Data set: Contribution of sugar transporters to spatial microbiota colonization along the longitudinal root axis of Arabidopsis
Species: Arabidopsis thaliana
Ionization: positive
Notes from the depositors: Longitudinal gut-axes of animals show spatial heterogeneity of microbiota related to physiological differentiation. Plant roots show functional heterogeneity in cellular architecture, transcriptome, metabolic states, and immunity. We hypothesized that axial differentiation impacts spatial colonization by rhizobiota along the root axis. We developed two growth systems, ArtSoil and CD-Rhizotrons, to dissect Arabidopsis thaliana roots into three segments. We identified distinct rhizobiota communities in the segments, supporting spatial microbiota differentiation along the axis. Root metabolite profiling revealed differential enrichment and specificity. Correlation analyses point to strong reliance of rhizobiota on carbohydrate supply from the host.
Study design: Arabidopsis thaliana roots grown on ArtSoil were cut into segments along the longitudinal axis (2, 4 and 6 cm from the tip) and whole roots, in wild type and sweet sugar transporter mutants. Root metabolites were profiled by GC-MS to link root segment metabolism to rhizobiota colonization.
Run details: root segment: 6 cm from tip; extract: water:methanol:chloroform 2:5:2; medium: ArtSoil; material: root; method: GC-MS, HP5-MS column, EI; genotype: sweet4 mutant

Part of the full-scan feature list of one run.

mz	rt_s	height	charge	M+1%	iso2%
299.1	1263	1.2e4	1	26	13
221.1	1266	5.3e3	-	-	-
295.1	1266	2.4e3	1	32	-
201.1	1267	1.7e4	1	18	-
83.1	1267	9.8e3	-	-	-
111.1	1267	9.6e3	-	-	-
213.1	1267	8.6e3	1	17	28
247.1	1267	7.6e3	1	25	-
98.1	1267	6.6e3	-	-	-
156.1	1267	6.1e3	-	-	-
82.0	1267	4.8e3	-	-	-
84.1	1267	4.7e3	-	-	-
157.0	1267	4.2e3	-	-	-
266.1	1267	2.9e3	-	-	-
170.1	1267	2.7e3	-	-	-
154.1	1267	2.6e3	-	-	-
341.2	1267	1.2e4	1	29	-
357.3	1267	8.9e3	1	27	-
95.1	1267	7.3e3	-	-	-
145.1	1267	7.1e3	-	-	-
112.1	1267	6.0e3	-	-	-
126.0	1267	5.9e3	-	-	-
109.1	1267	5.5e3	-	-	-
159.0	1267	5.4e3	1	19	-
113.1	1267	5.3e3	-	-	-
139.1	1267	4.8e3	-	-	-
123.1	1267	4.6e3	-	-	-
140.1	1267	4.3e3	-	-	-
229.1	1267	4.2e3	-	-	-
155.1	1267	4.0e3	-	-	-
246.1	1267	3.7e3	-	-	-
325.2	1267	3.4e3	1	30	-
172.1	1267	3.3e3	-	-	-
497.4	1267	3.2e3	1	35	-
124.1	1267	3.2e3	-	-	-
228.1	1267	2.5e3	-	-	-
171.1	1269	5.1e3	-	-	-
335.2	1269	3.1e3	1	32	-
261.1	1270	4.9e3	1	26	-
113.1	1271	6.0e3	-	-	-
230.1	1271	2.6e3	-	-	-
151.0	1271	2.5e3	-	-	-
201.1	1271	2.0e4	1	20	-
111.1	1271	1.5e4	-	-	-
129.0	1271	1.5e4	-	-	-
83.1	1271	1.2e4	-	-	-
117.0	1271	1.2e4	-	-	-
213.1	1271	1.0e4	-	-	-
95.1	1271	9.9e3	-	-	-
85.1	1271	9.8e3	-	-	-
145.1	1271	8.8e3	-	-	-
159.1	1271	8.7e3	1	20	-
70.1	1271	8.3e3	-	-	-
112.1	1271	8.1e3	-	-	-
169.1	1271	6.9e3	-	-	-
139.1	1271	6.2e3	-	-	-
231.1	1271	5.6e3	-	-	-
91.0	1271	5.5e3	-	-	-
229.1	1271	5.2e3	-	-	-
228.1	1271	4.7e3	-	-	-
123.1	1271	4.2e3	-	-	-
170.1	1271	4.0e3	-	-	-
266.2	1271	3.6e3	-	-	-
137.1	1271	3.1e3	-	-	-
138.1	1271	2.7e3	-	-	-
214.1	1271	2.7e3	-	-	-
146.0	1271	2.6e3	-	-	-
341.3	1272	1.5e4	1	29	-
357.3	1272	1.3e4	1	28	11
97.1	1272	1.2e4	-	-	-
247.1	1272	8.6e3	1	26	-
98.1	1272	7.9e3	-	-	-
132.0	1272	6.7e3	-	-	-
143.0	1272	6.6e3	-	-	-
246.1	1272	6.4e3	-	-	-
84.1	1272	5.6e3	-	-	-
109.1	1272	5.6e3	-	-	-
172.1	1272	5.5e3	-	-	-
82.0	1272	4.8e3	-	-	-
154.1	1272	3.6e3	-	-	-
497.4	1272	3.5e3	1	43	16
215.1	1272	3.0e3	-	-	-
68.0	1272	2.6e3	-	-	-
356.2	1272	2.4e3	-	-	-
71.1	1272	1.2e4	-	-	-
173.1	1272	4.8e3	-	-	-
157.0	1272	4.6e3	-	-	-
167.0	1272	2.7e3	-	-	-
210.1	1272	2.6e3	-	-	-
110.1	1272	3.7e3	-	-	-
125.1	1272	3.7e3	-	-	-
325.2	1272	4.1e3	1	27	-
141.1	1272	2.9e3	-	-	-
268.2	1273	7.4e3	-	-	-
156.1	1273	5.8e3	-	-	-
72.0	1273	3.1e3	-	-	-
185.1	1273	1.2e4	1	21	-
324.2	1273	4.9e3	-	-	-
414.3	1273	3.9e3	1	40	15
395.4	1273	3.8e3	1	29	-
99.1	1274	7.6e3	-	-	-
293.1	1277	2.8e3	1	26	-
99.1	1278	1.3e4	1	15	-
156.1	1278	4.4e3	-	-	-
145.0	1279	3.8e3	-	-	-
261.1	1279	4.0e3	1	26	-
335.1	1279	3.9e3	1	36	14
332.1	1280	3.6e3	-	-	-
361.2	1281	5.8e3	1	37	-
142.1	1281	3.8e3	-	-	-
324.1	1281	3.5e3	-	-	-
155.1	1281	3.5e3	-	-	-
101.0	1281	7.5e3	-	-	-
137.0	1284	3.7e3	-	-	-
179.0	1284	4.9e3	-	-	-
171.1	1284	4.1e3	-	-	-
173.0	1284	2.4e3	-	-	-
239.1	1284	1.4e4	1	18	-
206.1	1284	3.6e3	-	-	-
205.1	1284	8.5e3	-	-	-
233.1	1284	2.9e3	1	28	-
261.1	1285	2.8e3	-	-	-
267.0	1288	1.5e4	1	28	26
401.0	1288	1.1e4	1	37	-
265.0	1288	7.6e3	-	-	-
279.1	1288	6.6e3	-	-	-
399.0	1288	5.5e3	1	39	-
145.0	1288	4.9e3	-	-	-
339.0	1288	4.4e3	-	-	-
417.0	1288	3.6e3	1	31	17
280.1	1288	3.2e3	-	-	-
353.0	1288	2.4e3	-	-	-
369.1	1288	2.0e4	1	39	24
415.0	1288	1.2e4	1	43	-
505.2	1288	1.1e4	1	38	16
327.0	1288	1.1e4	1	31	27
325.0	1288	6.8e3	1	29	-
475.0	1288	4.1e3	1	47	-
403.0	1288	3.8e3	1	32	-
206.1	1288	3.5e3	-	-	-
461.0	1288	3.5e3	-	-	-
359.1	1288	3.2e3	1	29	-
489.1	1288	3.0e3	-	-	-
577.2	1288	2.7e3	1	60	-
266.0	1288	2.6e3	-	-	-
413.0	1288	2.5e3	-	-	-
535.0	1288	2.5e3	1	41	-
459.0	1288	2.4e3	1	43	-
117.0	1294	1.3e4	-	-	-
137.0	1296	6.2e3	-	-	-
297.1	1296	3.5e3	1	29	-
239.1	1296	6.6e3	1	26	20
357.1	1296	6.1e3	1	26	17
361.2	1296	5.9e3	-	-	-
105.0	1296	5.8e3	-	-	-
189.1	1297	6.2e3	-	-	-
159.0	1297	3.6e3	-	-	-
220.1	1297	3.2e3	-	-	-
362.1	1297	2.6e3	-	-	-
100.1	1297	1.2e4	-	-	-
257.1	1297	4.5e3	-	-	-
259.1	1297	3.8e3	-	-	-
104.0	1297	3.4e3	-	-	-
173.0	1297	2.5e3	-	-	-
197.0	1297	4.7e3	-	-	-
87.0	1297	4.3e3	-	-	-
271.1	1297	4.3e3	-	-	-
261.1	1297	4.1e3	1	26	30
124.1	1297	3.2e3	-	-	-
245.1	1297	3.0e3	-	-	-
103.0	1297	1.8e4	-	-	-
169.0	1297	6.4e3	-	-	-
132.0	1297	4.3e3	-	-	-
218.1	1297	2.3e4	-	-	-
289.1	1297	1.6e4	1	27	28
319.1	1297	1.1e4	-	-	-
219.1	1297	1.1e4	-	-	-
230.1	1297	9.6e3	-	-	-
293.1	1297	7.6e3	1	32	-
265.1	1297	7.0e3	1	29	-
233.1	1297	6.8e3	-	-	-
243.1	1297	5.9e3	-	-	-
143.0	1297	5.9e3	-	-	-
199.1	1297	4.4e3	1	21	-
203.1	1297	4.3e3	-	-	-
157.0	1297	4.3e3	-	-	-
273.1	1297	3.9e3	-	-	-
155.1	1297	3.8e3	-	-	-
345.1	1297	3.6e3	-	-	-
344.1	1297	3.3e3	-	-	-
246.1	1297	3.3e3	-	-	-
116.0	1297	3.2e3	-	-	-
593.3	1297	3.2e3	-	-	-
145.0	1297	3.0e3	-	-	-
307.1	1297	3.0e3	1	29	-
142.0	1297	2.8e3	-	-	-
433.2	1298	1.6e4	1	41	25
318.2	1298	1.6e4	-	-	-
305.1	1298	1.5e4	-	-	-
231.1	1298	6.9e3	-	-	-
